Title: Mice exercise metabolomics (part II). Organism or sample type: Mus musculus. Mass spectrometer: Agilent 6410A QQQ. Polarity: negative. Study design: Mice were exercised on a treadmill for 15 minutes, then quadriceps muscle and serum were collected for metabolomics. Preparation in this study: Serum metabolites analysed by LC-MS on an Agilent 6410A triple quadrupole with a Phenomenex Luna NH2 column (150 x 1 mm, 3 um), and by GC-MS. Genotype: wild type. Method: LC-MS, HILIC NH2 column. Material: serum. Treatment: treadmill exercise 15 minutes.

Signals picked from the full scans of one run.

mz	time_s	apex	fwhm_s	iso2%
1126.623	494	7.4e3	27	-
936.601	495	8.1e3	25	36
249.021	496	2.5e5	24	-
876.093	496	6.6e4	32	-
1186.631	496	2.1e4	26	-
1062.117	496	1.3e4	25	-
1128.122	496	7.9e3	28	-
627.065	496	4.2e3	34	-
124.007	497	2.8e6	30	5
499.051	497	2.1e5	36	20
749.081	497	1.6e5	33	30
624.066	497	9.0e4	35	24
1061.616	497	2.1e4	26	-
1187.131	497	1.5e4	26	-
1003.109	497	6.7e3	29	-
999.111	498	8.0e4	29	42
1124.125	498	7.8e4	27	53
760.485	498	6.4e3	24	-
874.096	499	1.8e5	31	-
1062.615	499	2.3e4	24	-
374.037	499	2.0e4	34	-
79.958	499	1.7e4	30	-
1124.624	499	1.4e4	26	-
878.091	499	1.2e4	30	-
1064.116	499	5.4e3	25	11
937.101	499	4.5e3	23	37
761.491	502	6.1e3	31	-
747.477	503	3.0e4	22	-
173.118	506	4.2e3	10	-
734.469	508	6.7e3	21	-
761.994	508	5.2e3	30	-
748.483	509	2.9e4	32	-
1021.092	510	5.8e3	48	-
734.972	511	5.4e3	23	-
166.017	512	1.5e4	10	-
118.051	515	7.6e3	22	-
749.490	517	1.3e4	35	-
646.047	517	4.5e3	28	-
174.088	518	1.1e4	23	-
735.476	518	8.0e3	33	-
152.002	519	1.2e4	13	8
131.082	519	1.0e4	20	-
196.028	520	2.3e4	11	5
207.070	521	7.9e3	96	-
735.979	521	6.0e3	34	-
286.978	521	5.5e3	34	-
736.987	522	6.9e3	32	-
178.018	524	4.6e3	12	-
271.004	525	2.4e4	34	-
736.484	525	9.3e3	32	-
723.478	528	2.3e4	27	-
255.233	530	6.0e3	115	-
145.063	533	1.9e5	23	1
127.052	533	1.6e4	24	-
292.059	534	4.1e3	21	-
128.038	535	5.8e3	25	-
710.470	535	5.2e3	23	-
737.492	536	8.3e3	35	-
710.972	538	4.5e3	24	-
724.484	540	2.4e4	33	-
966.001	542	5.2e3	108	-
261.135	543	2.0e4	19	-
724.987	543	1.8e4	28	-
181.967	543	4.7e3	38	-
711.477	547	6.4e3	28	-
738.499	548	5.2e3	36	-
725.491	549	1.5e4	31	-
712.484	553	4.3e3	34	-
248.973	566	5.7e3	306	-
524.299	568	4.7e3	10	-
568.268	572	1.1e4	10	13
261.057	572	6.7e3	27	43
247.042	573	2.2e4	29	41
283.086	579	6.2e3	12	-
208.935	579	4.3e3	13	-
154.062	580	4.6e4	19	-
213.054	581	7.7e3	11	-
131.046	583	2.6e4	14	-
247.117	583	9.8e3	14	-
113.036	583	4.1e3	14	-
309.082	584	4.6e3	10	-
270.976	586	6.6e3	14	12
288.986	586	4.9e3	14	11
298.989	587	7.2e3	14	12
221.012	589	3.6e4	21	7
115.022	592	2.0e4	23	-
148.990	592	4.3e3	22	-
187.043	593	4.9e5	23	-
186.046	593	1.1e5	24	-
114.024	593	5.7e3	28	-
293.034	598	2.3e4	13	8
189.047	598	7.2e3	25	-
89.025	599	5.2e3	22	-
201.039	601	2.0e4	14	-
313.048	602	4.5e3	25	-
1010.027	603	2.1e4	16	6
351.129	603	1.1e4	13	-
386.112	603	4.3e3	22	-
517.193	604	1.1e4	15	17
479.238	606	1.4e5	14	5
